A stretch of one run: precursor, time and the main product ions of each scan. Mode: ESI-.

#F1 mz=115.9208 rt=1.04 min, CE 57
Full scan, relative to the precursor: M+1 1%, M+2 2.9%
strong (>30%): 99.9259
medium (5-30%): 51.7109 76.8661 86.3821 89.7176 115.9203

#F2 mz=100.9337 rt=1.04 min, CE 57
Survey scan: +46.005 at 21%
strong (>30%): 82.9103

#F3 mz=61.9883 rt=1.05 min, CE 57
strong (>30%): 61.9883

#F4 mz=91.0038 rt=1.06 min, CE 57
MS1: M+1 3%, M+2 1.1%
strong (>30%): 50.6075 54.6945 72.4377

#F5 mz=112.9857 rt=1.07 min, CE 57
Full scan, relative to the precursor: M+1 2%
strong (>30%): 68.9958
weak (<5%): 112.9861

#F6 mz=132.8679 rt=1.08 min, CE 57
strong (>30%): 132.8679
weak (<5%): 112.9885 122.8870

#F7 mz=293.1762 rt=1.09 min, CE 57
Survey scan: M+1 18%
strong (>30%): 220.1470 221.1548 236.1056 293.1768
medium (5-30%): 71.0139 96.9602 148.0531 177.0924 192.1157 205.1235 207.1389
weak (<5%): 127.0765 164.0842 193.1593 204.1160 235.1347

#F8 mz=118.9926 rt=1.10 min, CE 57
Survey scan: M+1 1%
strong (>30%): 101.9242 118.9927
medium (5-30%): 66.0073 99.9264 107.1256 114.0013

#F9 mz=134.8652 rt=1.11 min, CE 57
strong (>30%): 134.8655
weak (<5%): 94.0914 99.9258

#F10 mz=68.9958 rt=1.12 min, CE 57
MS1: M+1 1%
strong (>30%): 68.9958

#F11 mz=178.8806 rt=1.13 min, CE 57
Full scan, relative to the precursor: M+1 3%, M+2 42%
strong (>30%): 57.9756 114.9363 178.8806
weak (<5%): 136.0993

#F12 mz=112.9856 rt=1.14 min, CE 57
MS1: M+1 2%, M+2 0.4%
strong (>30%): 68.9958
weak (<5%): 112.9856

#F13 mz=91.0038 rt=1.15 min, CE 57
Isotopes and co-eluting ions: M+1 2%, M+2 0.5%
strong (>30%): 68.6530 71.5020 76.7622 80.9724

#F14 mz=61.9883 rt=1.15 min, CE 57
strong (>30%): 61.9883

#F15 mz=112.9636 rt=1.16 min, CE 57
strong (>30%): 68.9958

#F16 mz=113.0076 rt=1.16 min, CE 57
strong (>30%): 68.9958

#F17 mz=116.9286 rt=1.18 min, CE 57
strong (>30%): 99.9259 116.9286
medium (5-30%): 73.0295
weak (<5%): 99.0088 100.9259

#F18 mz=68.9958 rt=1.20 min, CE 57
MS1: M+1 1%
strong (>30%): 68.9958

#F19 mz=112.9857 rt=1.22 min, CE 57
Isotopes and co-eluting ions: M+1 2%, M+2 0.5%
strong (>30%): 68.9958
weak (<5%): 112.9854

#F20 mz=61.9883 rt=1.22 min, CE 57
strong (>30%): 61.9883

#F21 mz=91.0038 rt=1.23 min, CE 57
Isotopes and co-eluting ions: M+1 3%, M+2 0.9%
strong (>30%): 68.9933 88.9218

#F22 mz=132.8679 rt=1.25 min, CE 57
strong (>30%): 132.8680
weak (<5%): 118.4274

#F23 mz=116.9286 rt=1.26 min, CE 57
strong (>30%): 99.9259 116.9286
medium (5-30%): 73.0295
weak (<5%): 100.9256

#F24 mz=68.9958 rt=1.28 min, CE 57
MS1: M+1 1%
strong (>30%): 68.9958

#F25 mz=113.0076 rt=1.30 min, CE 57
strong (>30%): 68.9958

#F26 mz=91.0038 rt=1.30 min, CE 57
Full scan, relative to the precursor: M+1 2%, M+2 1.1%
strong (>30%): 71.5744 75.7934

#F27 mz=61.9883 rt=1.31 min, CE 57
strong (>30%): 61.9883

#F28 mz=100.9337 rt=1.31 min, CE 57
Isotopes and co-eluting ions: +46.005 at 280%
strong (>30%): 99.9259
weak (<5%): 100.9043 100.9261 100.9457

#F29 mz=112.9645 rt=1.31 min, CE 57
strong (>30%): 68.9958

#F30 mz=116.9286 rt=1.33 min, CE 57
strong (>30%): 99.9259 116.9286
medium (5-30%): 73.0295
weak (<5%): 99.0089 100.9258

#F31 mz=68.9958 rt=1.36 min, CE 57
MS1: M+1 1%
strong (>30%): 68.9958

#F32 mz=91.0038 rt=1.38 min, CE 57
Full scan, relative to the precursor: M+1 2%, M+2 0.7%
strong (>30%): 71.2121 86.9916

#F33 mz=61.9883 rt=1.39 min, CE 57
strong (>30%): 61.9883

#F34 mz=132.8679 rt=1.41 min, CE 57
strong (>30%): 132.8679
weak (<5%): 71.0136 131.0182

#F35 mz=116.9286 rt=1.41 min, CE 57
strong (>30%): 73.0296 99.9259 116.9286
weak (<5%): 99.0087 100.9260

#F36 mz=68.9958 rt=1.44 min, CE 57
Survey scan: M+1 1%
strong (>30%): 68.9958

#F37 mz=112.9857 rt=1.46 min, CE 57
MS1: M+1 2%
strong (>30%): 68.9958
weak (<5%): 112.9855

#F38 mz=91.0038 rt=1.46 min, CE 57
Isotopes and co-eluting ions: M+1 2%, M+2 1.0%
strong (>30%): 78.8820

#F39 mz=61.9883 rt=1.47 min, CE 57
strong (>30%): 61.9883

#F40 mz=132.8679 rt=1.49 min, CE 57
strong (>30%): 132.8679
weak (<5%): 119.9559

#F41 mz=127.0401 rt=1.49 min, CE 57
strong (>30%): 77.0918

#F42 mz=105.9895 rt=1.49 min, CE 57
strong (>30%): 59.9964
medium (5-30%): 105.9894
weak (<5%): 64.1377 68.3593 73.1656

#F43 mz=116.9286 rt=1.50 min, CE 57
strong (>30%): 73.0295 99.9259 116.9286
weak (<5%): 99.0087 100.9261

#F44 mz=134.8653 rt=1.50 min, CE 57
strong (>30%): 134.8654
weak (<5%): 53.9676

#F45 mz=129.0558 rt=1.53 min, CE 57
strong (>30%): 99.9258

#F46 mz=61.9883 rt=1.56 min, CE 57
strong (>30%): 61.9883

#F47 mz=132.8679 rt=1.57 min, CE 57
strong (>30%): 132.8679
weak (<5%): 132.8432 132.8980

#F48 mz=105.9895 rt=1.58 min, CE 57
strong (>30%): 59.9964
medium (5-30%): 105.9893
weak (<5%): 52.5491 85.5578

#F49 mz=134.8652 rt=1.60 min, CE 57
strong (>30%): 134.8654
weak (<5%): 122.1244 131.1258

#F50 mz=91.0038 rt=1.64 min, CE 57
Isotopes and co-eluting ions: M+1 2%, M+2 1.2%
strong (>30%): 65.8745

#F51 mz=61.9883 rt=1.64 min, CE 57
strong (>30%): 61.9883

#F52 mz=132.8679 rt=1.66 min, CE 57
strong (>30%): 132.8679
weak (<5%): 103.0714 104.9103

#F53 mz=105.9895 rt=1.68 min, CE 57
strong (>30%): 59.9964
medium (5-30%): 105.9893
weak (<5%): 78.5444 82.8367

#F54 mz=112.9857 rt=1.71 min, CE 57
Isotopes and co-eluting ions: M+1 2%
strong (>30%): 68.9958
weak (<5%): 112.9860

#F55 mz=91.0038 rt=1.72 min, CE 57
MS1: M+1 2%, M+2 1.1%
strong (>30%): 65.3641

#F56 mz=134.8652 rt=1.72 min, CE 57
strong (>30%): 134.8654
weak (<5%): 134.0480 134.8397 134.8960

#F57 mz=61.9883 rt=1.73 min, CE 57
strong (>30%): 61.9883

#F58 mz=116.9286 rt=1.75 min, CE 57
strong (>30%): 73.0296 99.9259 116.9286
weak (<5%): 99.0089 100.9261

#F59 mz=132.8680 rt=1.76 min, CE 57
strong (>30%): 132.8679
weak (<5%): 55.8921 58.0523 98.0484 118.9629

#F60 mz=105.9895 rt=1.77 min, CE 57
strong (>30%): 59.9964
medium (5-30%): 105.9894
weak (<5%): 56.0779

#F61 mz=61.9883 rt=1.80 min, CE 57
strong (>30%): 61.9883

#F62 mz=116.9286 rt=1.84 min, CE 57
strong (>30%): 73.0295 99.9258 116.9285
weak (<5%): 99.0087 100.9260

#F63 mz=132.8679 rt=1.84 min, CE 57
strong (>30%): 132.8679
weak (<5%): 66.0557 66.3244 82.2310 106.3244 121.7843

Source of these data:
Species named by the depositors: Eggerthella lenta
Instrument: Thermo Q Exactive HF hybrid Orbitrap
Sample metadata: arg group: HR; sample: HR_c_TP4i_2; time: 56; chromatography: HILIC; ACQUITY UPLC BEH Amide (150 x 2.1mm,1.7um); time point: TP4
Study: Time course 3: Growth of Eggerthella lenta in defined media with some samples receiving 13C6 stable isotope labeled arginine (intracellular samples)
